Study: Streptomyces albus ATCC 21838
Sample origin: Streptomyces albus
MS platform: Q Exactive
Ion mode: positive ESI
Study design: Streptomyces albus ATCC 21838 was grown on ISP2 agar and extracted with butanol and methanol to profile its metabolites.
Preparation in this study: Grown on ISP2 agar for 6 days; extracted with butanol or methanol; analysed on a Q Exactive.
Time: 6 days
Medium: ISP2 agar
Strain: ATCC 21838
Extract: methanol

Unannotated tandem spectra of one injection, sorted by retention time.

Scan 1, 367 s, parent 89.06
tall (> 25 %): [87.005]
short (≤ 5 %): [86.007]

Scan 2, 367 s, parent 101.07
tall (> 25 %): [83.050 / 101.072]
medium (5–25 %): [89.002]
short (≤ 5 %): [98.008]

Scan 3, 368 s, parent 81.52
tall (> 25 %): [81.018 / 81.071]
medium (5–25 %): [81.045]

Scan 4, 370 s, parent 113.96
tall (> 25 %): [90.948 / 113.964]
medium (5–25 %): [91.001 / 96.081 / 108.959]
short (≤ 5 %): [81.996 / 82.014 / 91.058 / 97.065 / 100.007]

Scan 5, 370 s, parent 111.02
tall (> 25 %): [88.005 / 97.010]
medium (5–25 %): [87.005]
short (≤ 5 %): [93.070]

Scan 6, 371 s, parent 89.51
tall (> 25 %): [87.005]
short (≤ 5 %): [87.506]

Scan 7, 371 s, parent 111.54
tall (> 25 %): [88.005 / 89.002 / 97.010]
medium (5–25 %): [88.953 / 98.008]
short (≤ 5 %): [83.050 / 93.070]

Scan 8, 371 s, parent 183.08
tall (> 25 %): [105.034 / 113.964 / 183.081]
medium (5–25 %): [131.974 / 141.959 / 155.975 / 159.969 / 177.956]
short (≤ 5 %): [90.948 / 148.977]

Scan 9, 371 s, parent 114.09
tall (> 25 %): [90.948 / 114.092]
short (≤ 5 %): [81.996 / 86.060 / 91.001 / 91.058 / 96.081 / 97.065 / 108.959]

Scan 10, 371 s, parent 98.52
tall (> 25 %): [87.005]
medium (5–25 %): [81.070 / 90.948 / 96.010]

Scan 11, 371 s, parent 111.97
tall (> 25 %): [89.002 / 98.008]
medium (5–25 %): [88.953]
short (≤ 5 %): [111.968]

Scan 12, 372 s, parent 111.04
tall (> 25 %): [88.005 / 97.010]
medium (5–25 %): [87.005]
short (≤ 5 %): [93.070]

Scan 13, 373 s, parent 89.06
tall (> 25 %): [87.005]

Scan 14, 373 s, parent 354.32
tall (> 25 %): [93.037 / 95.016 / 117.073 / 131.089 / 147.083]
medium (5–25 %): [99.063 / 121.068 / 135.083 / 145.104 / 313.292]

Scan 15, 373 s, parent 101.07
tall (> 25 %): [83.050 / 101.072]
medium (5–25 %): [89.003 / 98.008]
short (≤ 5 %): [84.089 / 90.001]

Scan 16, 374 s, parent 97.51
tall (> 25 %): [86.007]
medium (5–25 %): [88.953]

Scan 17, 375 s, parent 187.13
tall (> 25 %): [88.022 / 187.126]
medium (5–25 %): [83.086 / 84.960 / 116.952 / 118.968 / 159.008]
short (≤ 5 %): [105.049 / 119.975 / 142.068]

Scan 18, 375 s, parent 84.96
tall (> 25 %): [84.960 / 85.029]
medium (5–25 %): [85.065]
short (≤ 5 %): [85.051]

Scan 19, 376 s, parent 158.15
tall (> 25 %): [158.154]
medium (5–25 %): [102.092]

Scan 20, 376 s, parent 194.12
tall (> 25 %): [135.044 / 194.117]
medium (5–25 %): [141.970 / 170.973]
short (≤ 5 %): [84.896 / 111.075 / 119.859]

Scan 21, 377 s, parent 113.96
tall (> 25 %): [90.948 / 113.964]
medium (5–25 %): [91.001 / 96.081 / 108.958]
short (≤ 5 %): [91.058 / 97.065]

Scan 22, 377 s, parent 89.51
tall (> 25 %): [87.005]
short (≤ 5 %): [87.506]

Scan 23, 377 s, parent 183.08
tall (> 25 %): [105.034 / 113.964 / 141.959 / 183.080]
medium (5–25 %): [90.948 / 131.974 / 155.975 / 159.969]
short (≤ 5 %): [130.966 / 177.957]

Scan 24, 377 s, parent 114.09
tall (> 25 %): [90.948 / 114.092]
short (≤ 5 %): [81.996 / 91.002 / 91.058 / 96.081 / 97.065 / 108.959]

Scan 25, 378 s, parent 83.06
tall (> 25 %): [82.014 / 83.050 / 83.061]
short (≤ 5 %): [82.990 / 83.015]

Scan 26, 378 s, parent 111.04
tall (> 25 %): [88.005 / 97.010]
medium (5–25 %): [87.005]
short (≤ 5 %): [93.070]

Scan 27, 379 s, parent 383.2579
tall (> 25 %): [208.109]
medium (5–25 %): [95.086 / 109.065 / 155.070 / 179.070 / 179.107 / 193.086]
short (≤ 5 %): [137.060 / 207.102 / 383.256]

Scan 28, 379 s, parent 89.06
tall (> 25 %): [87.005]

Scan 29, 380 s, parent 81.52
tall (> 25 %): [81.018 / 81.070]

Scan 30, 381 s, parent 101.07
tall (> 25 %): [83.050 / 101.071]
medium (5–25 %): [89.002 / 98.008]
short (≤ 5 %): [83.086 / 84.089 / 90.001 / 94.097 / 99.007]

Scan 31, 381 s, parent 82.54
tall (> 25 %): [80.035]

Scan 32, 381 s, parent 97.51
tall (> 25 %): [86.007]
medium (5–25 %): [89.013 / 90.948]

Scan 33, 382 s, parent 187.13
tall (> 25 %): [88.022 / 187.126]
medium (5–25 %): [83.086 / 84.960 / 116.952 / 117.960 / 159.007]
short (≤ 5 %): [111.044 / 128.951 / 134.963]

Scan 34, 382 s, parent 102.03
tall (> 25 %): [88.024]
medium (5–25 %): [97.029]
short (≤ 5 %): [84.045 / 84.053 / 88.076 / 90.001]

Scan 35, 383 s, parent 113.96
tall (> 25 %): [90.948]
medium (5–25 %): [81.996 / 91.001 / 91.058 / 96.081 / 108.959]
short (≤ 5 %): [82.014 / 97.065]

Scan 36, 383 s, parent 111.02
tall (> 25 %): [88.005 / 97.010]
medium (5–25 %): [87.005]
short (≤ 5 %): [93.070]

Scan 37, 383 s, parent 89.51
tall (> 25 %): [87.005]
short (≤ 5 %): [87.507]

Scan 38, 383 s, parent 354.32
tall (> 25 %): [93.037 / 95.016 / 117.073 / 131.089]
medium (5–25 %): [107.052 / 121.068 / 135.083 / 145.104 / 147.083 / 313.290]

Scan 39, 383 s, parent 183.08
tall (> 25 %): [105.034 / 113.964 / 141.958 / 183.081]
medium (5–25 %): [90.948 / 131.974 / 155.975 / 159.969]
short (≤ 5 %): [97.969 / 177.956]

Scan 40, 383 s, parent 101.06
tall (> 25 %): [83.050 / 101.060]
medium (5–25 %): [89.002]
short (≤ 5 %): [84.089 / 90.001]

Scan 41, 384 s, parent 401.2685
tall (> 25 %): [179.107 / 208.109]
medium (5–25 %): [95.086 / 109.065 / 155.070 / 179.071 / 193.086 / 383.258]
short (≤ 5 %): [137.060 / 207.101]

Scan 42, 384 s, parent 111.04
tall (> 25 %): [88.005 / 97.010]
short (≤ 5 %): [87.004 / 93.071]

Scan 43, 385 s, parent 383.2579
tall (> 25 %): [208.109]
medium (5–25 %): [95.086 / 109.065 / 155.070 / 179.070 / 179.106 / 193.086]
short (≤ 5 %): [119.086 / 207.102 / 383.258]

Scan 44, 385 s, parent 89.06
tall (> 25 %): [87.005]

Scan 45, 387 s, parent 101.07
tall (> 25 %): [83.050 / 101.071]
medium (5–25 %): [84.089 / 89.002 / 90.001]
short (≤ 5 %): [87.040]

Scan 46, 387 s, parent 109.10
tall (> 25 %): [81.070 / 86.007 / 109.101]
short (≤ 5 %): [81.034 / 88.953 / 107.086]

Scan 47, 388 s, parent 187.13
tall (> 25 %): [88.022 / 187.126]
medium (5–25 %): [83.086 / 84.960 / 116.952 / 119.975]
short (≤ 5 %): [109.101 / 117.959 / 118.968 / 145.101]

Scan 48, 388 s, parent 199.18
tall (> 25 %): [100.076 / 111.117 / 199.180]
medium (5–25 %): [83.086]
short (≤ 5 %): [81.070 / 97.101 / 117.102 / 121.102 / 149.911]

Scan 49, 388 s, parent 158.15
tall (> 25 %): [158.154]
medium (5–25 %): [102.092]
short (≤ 5 %): [84.960]

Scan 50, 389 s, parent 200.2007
tall (> 25 %): [200.201]
medium (5–25 %): [83.086 / 84.081 / 97.101]
short (≤ 5 %): [81.070 / 98.097 / 111.117 / 128.951 / 130.966 / 182.190]

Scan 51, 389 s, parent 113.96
tall (> 25 %): [90.948 / 113.964]
medium (5–25 %): [91.002 / 91.058 / 96.081 / 108.959]
short (≤ 5 %): [86.061 / 97.065]

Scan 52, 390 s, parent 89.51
tall (> 25 %): [87.005]
short (≤ 5 %): [87.506]

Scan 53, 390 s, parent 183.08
tall (> 25 %): [105.034 / 113.964 / 141.958 / 183.081]
medium (5–25 %): [90.948 / 131.974 / 155.974 / 159.969 / 177.957]
short (≤ 5 %): [97.969]

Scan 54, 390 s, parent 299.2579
tall (> 25 %): [81.070 / 83.086 / 95.086 / 97.102 / 109.102 / 111.117 / 123.117 / 141.127 / 258.279 / 299.258]

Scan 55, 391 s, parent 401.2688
tall (> 25 %): [179.106 / 193.086 / 208.109]
medium (5–25 %): [95.086 / 109.065 / 155.070 / 179.070]
short (≤ 5 %): [137.060 / 207.101 / 383.259]

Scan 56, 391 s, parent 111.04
tall (> 25 %): [88.005 / 97.010]
medium (5–25 %): [87.005]
short (≤ 5 %): [93.070]

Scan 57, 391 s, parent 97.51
tall (> 25 %): [86.007]
medium (5–25 %): [91.940]

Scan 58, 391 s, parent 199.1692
tall (> 25 %): [111.117]
medium (5–25 %): [83.086 / 100.076]

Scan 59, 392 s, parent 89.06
tall (> 25 %): [87.005]

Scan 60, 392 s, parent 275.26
tall (> 25 %): [89.060 / 107.071]
medium (5–25 %): [85.102]
short (≤ 5 %): [149.133]
